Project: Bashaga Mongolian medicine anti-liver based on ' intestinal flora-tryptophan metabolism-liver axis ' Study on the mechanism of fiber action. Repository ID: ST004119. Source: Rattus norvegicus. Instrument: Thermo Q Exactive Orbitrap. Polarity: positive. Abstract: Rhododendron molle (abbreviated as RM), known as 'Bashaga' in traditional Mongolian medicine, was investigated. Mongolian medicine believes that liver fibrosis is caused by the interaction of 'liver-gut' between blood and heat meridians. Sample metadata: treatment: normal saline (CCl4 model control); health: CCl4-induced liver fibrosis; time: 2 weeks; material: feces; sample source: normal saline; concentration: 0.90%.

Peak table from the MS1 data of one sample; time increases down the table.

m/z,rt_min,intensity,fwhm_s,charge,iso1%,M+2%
131.930,0.07,9.3e5,56,-,-,-
151.938,0.11,3.1e5,54,-,-,-
176.960,0.21,1.1e6,54,-,-,-
199.976,0.21,6.5e5,54,-,-,-
178.991,0.21,4.8e5,56,-,-,-
146.982,0.21,2.4e5,22,-,-,-
513.818,0.25,1.2e5,11,-,-,-
111.969,0.50,9.2e5,30,-,-,-
141.954,0.50,1.4e5,26,-,-,-
155.975,0.68,9.8e5,58,-,-,-
145.010,0.94,1.1e6,8,-,-,-
219.898,0.94,1.6e5,15,-,-,-
263.010,0.97,1.7e6,8,-,-,-
124.041,0.97,1.7e6,8,-,-,-
221.931,0.97,1.2e6,10,-,-,-
129.016,0.97,1.2e6,8,-,-,-
244.947,0.97,9.9e5,10,-,-,-
167.013,0.97,8.4e5,10,-,-,-
191.990,0.97,8.3e5,8,-,-,-
305.970,0.97,7.7e5,8,-,-,-
112.113,0.97,7.5e5,15,-,-,-
230.890,0.97,6.7e5,10,-,-,-
204.968,0.97,6.2e5,8,-,-,-
262.007,0.97,5.5e5,6,-,-,-
167.964,0.97,5.3e5,6,-,-,-
170.041,0.97,5.0e5,6,-,-,-
300.898,0.97,4.5e5,13,-,-,-
290.914,0.97,2.0e5,15,-,-,-
146.997,0.97,1.9e5,6,-,-,-
108.961,0.97,1.6e5,13,-,-,-
123.014,1.00,2.0e6,8,-,-,-
304.969,1.00,2.0e6,8,-,-,-
401.940,1.00,2.0e6,8,-,-,-
149.953,1.00,1.7e6,8,-,-,-
222.979,1.00,1.7e6,8,-,-,-
114.988,1.00,1.7e6,8,-,-,-
240.953,1.00,1.6e6,8,-,-,-
142.035,1.00,1.5e6,8,-,-,-
416.916,1.00,1.4e6,8,-,-,-
235.974,1.00,1.3e6,8,-,-,-
302.936,1.00,1.3e6,8,-,-,-
245.995,1.00,1.3e6,8,-,-,-
330.931,1.00,1.3e6,8,-,-,-
149.030,1.00,1.2e6,10,-,-,-
248.901,1.00,1.1e6,10,-,-,-
151.950,1.00,1.1e6,8,-,-,-
372.944,1.00,1.1e6,8,-,-,-
270.945,1.00,1.0e6,8,-,-,-
348.942,1.00,1.0e6,8,-,-,-
174.025,1.00,1.0e6,8,-,-,-
258.964,1.00,9.9e5,8,-,-,-
269.949,1.00,9.3e5,8,-,-,-
468.914,1.00,9.3e5,8,-,-,-
306.966,1.00,8.8e5,8,-,-,-
332.964,1.00,8.4e5,8,-,-,-
318.908,1.00,8.2e5,10,-,-,-
214.005,1.00,7.6e5,8,-,-,-
120.981,1.00,7.6e5,8,-,-,-
242.951,1.00,6.9e5,8,-,-,-
214.918,1.00,6.0e5,8,-,-,-
298.187,1.00,6.0e5,11,-,-,-
309.974,1.00,5.6e5,8,-,-,-
246.979,1.00,5.0e5,6,-,-,-
119.031,1.00,5.0e5,8,-,-,-
272.903,1.00,4.4e5,8,-,-,-
153.949,1.00,4.2e5,13,-,-,-
124.025,1.00,4.1e5,8,-,-,-
230.928,1.00,4.0e5,8,-,-,-
125.012,1.00,3.5e5,8,-,-,-
227.944,1.00,3.3e5,10,-,-,-
204.928,1.00,3.2e5,10,-,-,-
335.912,1.00,3.1e5,10,-,-,-
131.129,1.04,2.0e6,6,-,-,-
129.139,1.04,1.8e6,15,-,-,-
109.077,1.04,7.7e5,8,-,-,-
161.129,1.04,6.6e5,11,-,-,-
249.926,1.04,5.4e5,15,-,-,-
272.942,1.04,5.0e5,10,-,-,-
174.160,1.07,6.1e5,11,-,-,-
301.141,1.07,3.3e5,11,-,-,-
215.150,1.07,2.8e5,8,-,-,-
227.116,1.11,1.7e6,6,-,-,-
239.150,1.11,1.2e6,6,-,-,-
317.115,1.11,1.0e6,9,-,-,-
175.144,1.11,7.7e5,15,-,-,-
237.906,1.11,5.4e5,8,-,-,-
351.176,1.11,1.8e5,11,-,-,-
218.150,1.11,1.4e5,13,-,-,-
156.150,1.15,1.1e6,9,-,-,-
182.093,1.15,9.7e5,11,-,-,-
170.093,1.15,7.1e5,13,-,-,-
110.072,1.15,4.9e5,15,-,-,-
203.139,1.15,3.7e5,11,-,-,-
191.139,1.15,1.9e5,11,-,-,-
347.122,1.15,1.8e5,9,-,-,-
309.166,1.18,1.7e6,15,1,11,-
106.050,1.18,1.2e6,9,-,-,-
266.160,1.18,7.0e5,25,-,-,-
293.171,1.18,6.5e5,15,-,-,-
124.043,1.18,5.7e5,6,-,-,-
244.129,1.18,3.5e5,11,-,-,-
272.197,1.18,3.1e5,11,-,-,-
288.119,1.18,2.7e5,13,-,-,-
318.130,1.18,2.5e5,11,-,-,-
134.045,1.22,1.8e6,11,-,-,-
273.145,1.22,1.8e6,13,1,11,-
291.155,1.22,1.3e6,13,-,-,-
392.167,1.22,1.2e6,13,-,-,-
262.050,1.22,1.2e6,11,-,-,-
187.144,1.22,1.2e6,13,-,-,-
105.111,1.22,8.2e5,11,-,-,-
112.896,1.22,8.0e5,6,-,-,-
286.140,1.22,5.8e5,23,-,-,-
337.172,1.22,5.4e5,9,-,-,-
210.088,1.22,5.3e5,11,-,-,-
272.124,1.22,3.9e5,15,-,-,-
322.161,1.22,3.7e5,9,-,-,-
357.133,1.22,3.6e5,9,-,-,-
365.182,1.22,3.2e5,9,-,-,-
240.098,1.22,2.5e5,9,-,-,-
205.155,1.25,1.9e6,11,-,-,-
231.145,1.25,1.8e6,8,-,-,-
147.077,1.25,1.7e6,11,-,-,-
224.113,1.25,1.6e6,13,-,-,-
272.964,1.25,1.5e6,8,-,-,-
239.139,1.25,1.4e6,13,-,-,-
131.930,1.25,1.4e6,11,-,-,-
249.046,1.25,1.3e6,8,-,-,-
149.941,1.25,1.3e6,11,-,-,-
249.127,1.25,1.1e6,11,-,-,-
189.135,1.25,1.0e6,8,-,-,-
152.071,1.25,6.6e5,15,-,-,-
265.023,1.25,6.3e5,6,-,-,-
169.097,1.25,6.0e5,13,-,-,-
305.125,1.25,5.9e5,8,-,-,-
261.145,1.25,5.2e5,11,-,-,-
315.155,1.25,4.9e5,13,-,-,-
172.957,1.25,4.9e5,8,-,-,-
252.135,1.25,4.9e5,6,-,-,-
133.927,1.25,4.7e5,8,-,-,-
302.135,1.25,4.5e5,25,-,-,-
214.119,1.25,4.4e5,8,-,-,-
230.187,1.25,4.3e5,11,-,-,-
151.938,1.25,4.2e5,11,-,-,-
255.145,1.25,4.1e5,15,-,-,-
210.043,1.25,3.6e5,8,-,-,-
344.182,1.25,3.1e5,9,-,-,-
286.176,1.25,2.9e5,9,-,-,-
263.088,1.25,2.5e5,11,-,-,-
280.166,1.25,2.4e5,13,-,-,-
294.003,1.29,2.0e6,10,-,-,-
192.123,1.29,1.2e6,15,-,-,-
258.110,1.29,1.1e6,13,-,-,-
200.176,1.29,1.1e6,8,-,-,-
328.187,1.29,1.1e6,10,-,-,-
453.027,1.29,1.1e6,8,-,-,-
132.066,1.29,1.0e6,13,-,-,-
233.063,1.29,9.7e5,8,-,-,-
275.160,1.29,9.3e5,21,-,-,-
208.031,1.29,8.7e5,10,-,-,-
260.197,1.29,8.5e5,15,-,-,-
233.982,1.29,8.3e5,10,-,-,-
302.171,1.29,8.2e5,8,-,-,-
200.044,1.29,8.0e5,10,-,-,-
298.097,1.29,7.6e5,8,-,-,-
382.043,1.29,7.4e5,8,-,-,-
249.037,1.29,7.2e5,8,-,-,-
262.140,1.29,6.6e5,11,-,-,-
245.077,1.29,6.6e5,10,-,-,-
194.103,1.29,6.3e5,19,-,-,-
192.056,1.29,6.2e5,8,-,-,-
333.166,1.29,6.2e5,15,-,-,-
113.035,1.29,6.0e5,15,-,-,-
316.103,1.29,5.7e5,10,-,-,-
415.054,1.29,5.5e5,10,-,-,-
303.155,1.29,5.3e5,11,-,-,-
215.972,1.29,4.8e5,10,-,-,-
220.975,1.29,4.6e5,8,-,-,-
259.165,1.29,4.4e5,8,-,-,-
321.177,1.29,4.4e5,10,-,-,-
230.102,1.29,4.2e5,10,-,-,-
253.001,1.29,4.2e5,10,-,-,-
167.082,1.29,4.1e5,15,-,-,-
279.000,1.29,4.1e5,10,-,-,-
275.124,1.29,4.0e5,17,-,-,-
229.155,1.29,3.8e5,15,-,-,-
259.129,1.29,3.6e5,17,-,-,-
217.155,1.29,3.5e5,19,-,-,-
196.108,1.29,3.5e5,13,-,-,-
188.067,1.29,3.0e5,8,-,-,-
224.600,1.29,2.9e5,8,-,-,-
234.109,1.29,2.8e5,13,-,-,-
277.176,1.29,2.7e5,8,-,-,-
344.146,1.29,2.5e5,10,-,-,-
139.039,1.29,2.3e5,32,-,-,-
120.102,1.29,2.2e5,11,-,-,-
263.160,1.29,2.1e5,17,-,-,-
146.081,1.32,1.8e6,19,-,-,-
240.956,1.32,1.6e6,10,-,-,-
421.020,1.32,1.6e6,8,-,-,-
180.087,1.32,1.6e6,15,-,-,-
234.990,1.32,1.5e6,12,-,-,-
220.082,1.32,1.4e6,12,-,-,-
260.053,1.32,1.3e6,12,-,-,-
134.081,1.32,1.3e6,12,-,-,-
208.118,1.32,1.3e6,10,-,-,-
185.039,1.32,1.2e6,8,-,-,-
218.103,1.32,9.9e5,17,-,-,-
236.149,1.32,9.0e5,17,-,-,-
206.139,1.32,8.5e5,10,-,-,-
215.103,1.32,8.1e5,15,-,-,-
355.032,1.32,7.5e5,10,-,-,-
144.618,1.32,7.4e5,19,-,-,-
277.151,1.32,7.1e5,8,-,-,-
113.071,1.32,7.0e5,8,-,-,-
325.022,1.32,6.9e5,8,-,-,-
290.087,1.32,6.8e5,15,-,-,-
166.053,1.32,6.8e5,8,-,-,-
199.025,1.32,6.6e5,10,-,-,-
173.092,1.32,6.5e5,23,-,-,-
144.959,1.32,6.5e5,19,-,-,-
252.108,1.32,6.4e5,15,-,-,-
314.135,1.32,5.9e5,15,-,-,-
273.120,1.32,5.7e5,15,-,-,-
204.098,1.32,5.2e5,10,-,-,-
234.098,1.32,5.1e5,19,-,-,-
177.087,1.32,4.9e5,8,-,-,-
213.124,1.32,4.9e5,19,-,-,-
216.980,1.32,4.7e5,12,-,-,-
275.135,1.32,4.4e5,8,-,-,-
114.055,1.32,4.0e5,15,-,-,-
235.013,1.32,3.9e5,8,-,-,-
335.095,1.32,3.8e5,19,-,-,-
383.124,1.32,3.5e5,11,-,-,-
271.093,1.32,3.3e5,8,-,-,-
346.092,1.32,3.0e5,8,-,-,-
113.024,1.32,2.7e5,59,-,-,-
129.055,1.32,2.7e5,30,-,-,-
199.108,1.32,2.4e5,13,-,-,-
229.988,1.32,2.2e5,10,-,-,-
257.125,1.32,2.2e5,13,-,-,-
186.969,1.36,2.0e6,12,-,-,-
265.001,1.36,1.8e6,10,-,-,-
173.042,1.36,1.7e6,8,-,-,-
263.993,1.36,1.6e6,10,-,-,-
175.108,1.36,1.4e6,15,-,-,-
238.155,1.36,1.2e6,8,-,-,-
132.959,1.36,1.2e6,23,-,-,-
297.145,1.36,1.2e6,8,-,-,-
204.980,1.36,9.8e5,10,-,-,-
115.039,1.36,9.1e5,15,-,-,-
203.103,1.36,8.6e5,19,-,-,-
250.129,1.36,8.4e5,19,-,-,-
192.087,1.36,8.2e5,10,-,-,-
222.990,1.36,8.0e5,8,-,-,-
185.165,1.36,7.9e5,8,-,-,-
274.213,1.36,7.6e5,8,-,-,-
158.081,1.36,7.1e5,23,-,-,-
104.071,1.36,6.9e5,15,-,-,-
189.087,1.36,6.8e5,15,-,-,-
490.177,1.36,6.8e5,8,-,-,-
307.150,1.36,6.7e5,19,-,-,-
133.050,1.36,6.7e5,8,-,-,-
219.035,1.36,6.7e5,10,-,-,-
216.123,1.36,6.6e5,17,-,-,-
243.146,1.36,6.3e5,15,-,-,-
358.161,1.36,6.2e5,8,-,-,-
236.113,1.36,6.0e5,21,-,-,-
252.985,1.36,5.6e5,12,-,-,-
282.119,1.36,5.3e5,12,-,-,-
234.134,1.36,5.3e5,13,-,-,-
154.967,1.36,5.2e5,15,-,-,-
203.972,1.36,4.7e5,10,-,-,-
133.060,1.36,4.2e5,10,-,-,-
167.975,1.36,4.2e5,17,-,-,-
308.134,1.36,4.2e5,15,-,-,-
150.076,1.36,4.1e5,8,-,-,-
129.066,1.36,3.3e5,10,-,-,-
332.145,1.36,3.0e5,17,-,-,-
298.176,1.36,2.9e5,15,-,-,-
229.071,1.36,2.7e5,13,-,-,-
185.961,1.36,2.7e5,10,-,-,-
292.103,1.39,2.0e6,8,-,-,-
163.060,1.39,2.0e6,15,-,-,-
289.057,1.39,1.9e6,6,-,-,-
266.124,1.39,1.8e6,12,-,-,-
168.066,1.39,1.8e6,13,-,-,-
433.020,1.39,1.7e6,8,-,-,-
266.066,1.39,1.7e6,10,-,-,-
397.043,1.39,1.6e6,10,-,-,-
396.035,1.39,1.5e6,8,-,-,-
206.995,1.39,1.5e6,8,-,-,-
277.001,1.39,1.4e6,10,-,-,-
342.140,1.39,1.4e6,8,-,-,-
244.079,1.39,1.4e6,10,-,-,-
164.985,1.39,1.3e6,8,-,-,-
739.158,1.39,1.3e6,6,-,-,-
337.022,1.39,1.1e6,13,-,-,-
126.055,1.39,1.1e6,10,-,-,-
113.000,1.39,1.0e6,15,-,-,-
268.166,1.39,9.7e5,12,-,-,-
198.969,1.39,8.2e5,12,-,-,-
248.113,1.39,7.9e5,15,-,-,-
235.093,1.39,7.8e5,8,-,-,-
277.140,1.39,7.7e5,15,-,-,-
280.052,1.39,7.7e5,13,-,-,-
221.113,1.39,6.6e5,10,-,-,-
374.156,1.39,6.3e5,10,-,-,-
133.099,1.39,6.3e5,15,-,-,-
367.032,1.39,5.9e5,10,-,-,-
402.162,1.39,5.8e5,15,-,-,-
248.124,1.39,5.3e5,8,-,-,-
262.104,1.39,5.1e5,10,-,-,-
232.975,1.39,5.0e5,13,-,-,-
226.082,1.39,4.5e5,15,-,-,-
215.996,1.39,4.5e5,15,-,-,-
258.006,1.39,4.4e5,15,-,-,-
276.017,1.39,4.3e5,23,-,-,-
109.029,1.39,4.3e5,15,-,-,-
264.108,1.39,4.3e5,15,-,-,-
307.011,1.39,4.2e5,15,-,-,-
383.027,1.39,4.0e5,17,-,-,-
324.129,1.39,3.9e5,12,-,-,-
118.123,1.39,3.7e5,10,-,-,-
307.114,1.39,3.6e5,15,-,-,-
276.156,1.39,3.0e5,25,-,-,-
311.006,1.39,2.7e5,15,-,-,-
214.083,1.39,2.6e5,15,-,-,-
188.092,1.43,1.1e6,21,-,-,-
242.114,1.43,1.0e6,12,-,-,-
303.167,1.43,1.0e6,10,-,-,-
205.082,1.43,9.9e5,13,-,-,-
244.166,1.43,9.7e5,17,-,-,-
157.061,1.43,8.9e5,17,-,-,-
232.118,1.43,7.5e5,13,-,-,-
317.092,1.43,7.4e5,6,-,-,-
187.072,1.43,7.3e5,15,-,-,-
220.118,1.43,7.0e5,15,-,-,-
241.130,1.43,5.8e5,8,-,-,-
275.993,1.43,5.8e5,19,-,-,-
322.022,1.43,5.6e5,17,-,-,-
185.092,1.43,5.0e5,13,-,-,-
232.093,1.43,4.7e5,10,-,-,-
487.166,1.43,4.3e5,13,-,-,-
219.170,1.43,3.9e5,21,-,-,-
346.161,1.43,3.8e5,8,-,-,-
218.114,1.43,3.7e5,12,-,-,-
256.129,1.43,3.6e5,21,-,-,-
366.140,1.43,3.5e5,8,-,-,-
379.032,1.43,3.3e5,8,-,-,-
543.133,1.43,3.3e5,17,-,-,-
413.038,1.43,3.3e5,17,-,-,-
291.119,1.43,3.2e5,15,-,-,-
228.098,1.43,3.2e5,25,-,-,-
191.103,1.43,3.0e5,15,-,-,-
263.124,1.43,2.9e5,30,-,-,-
333.177,1.43,2.7e5,17,-,-,-
331.161,1.43,2.7e5,8,-,-,-
276.108,1.43,2.7e5,10,-,-,-
114.964,1.43,2.2e5,19,-,-,-
189.124,1.46,2.0e6,13,-,-,-
114.067,1.46,1.8e6,10,-,-,-
301.151,1.46,1.5e6,10,-,-,-
246.109,1.46,1.5e6,10,-,-,-
227.114,1.46,1.4e6,10,-,-,-
269.113,1.46,1.4e6,8,-,-,-
233.113,1.46,1.3e6,13,-,-,-
310.150,1.46,1.2e6,15,-,-,-
320.145,1.46,1.1e6,10,-,-,-
208.155,1.46,1.1e6,15,-,-,-
154.050,1.46,1.0e6,13,-,-,-
229.130,1.46,9.7e5,13,-,-,-
305.134,1.46,8.6e5,13,-,-,-
198.088,1.46,8.4e5,10,-,-,-
249.108,1.46,8.4e5,8,-,-,-
161.092,1.46,8.3e5,15,-,-,-
259.140,1.46,8.0e5,13,-,-,-
197.056,1.46,7.4e5,8,-,-,-
280.139,1.46,7.1e5,13,-,-,-
187.108,1.46,6.7e5,13,-,-,-
170.081,1.46,6.2e5,17,-,-,-
300.129,1.46,6.1e5,17,-,-,-
241.118,1.46,6.1e5,8,-,-,-
202.108,1.46,6.0e5,13,-,-,-
199.181,1.46,6.0e5,11,-,-,-
231.098,1.46,5.9e5,13,-,-,-
155.082,1.46,5.9e5,8,-,-,-
230.114,1.46,5.8e5,13,-,-,-
295.103,1.46,5.6e5,17,-,-,-
250.093,1.46,5.6e5,17,-,-,-
330.140,1.46,5.5e5,17,-,-,-
196.072,1.46,5.2e5,10,-,-,-
205.119,1.46,4.8e5,27,-,-,-
216.087,1.46,4.8e5,10,-,-,-
351.176,1.46,4.7e5,10,-,-,-
254.114,1.46,4.7e5,21,-,-,-
282.109,1.46,4.7e5,10,-,-,-
329.219,1.46,4.7e5,8,-,-,-
170.093,1.46,4.6e5,8,-,-,-
259.093,1.46,4.5e5,6,-,-,-
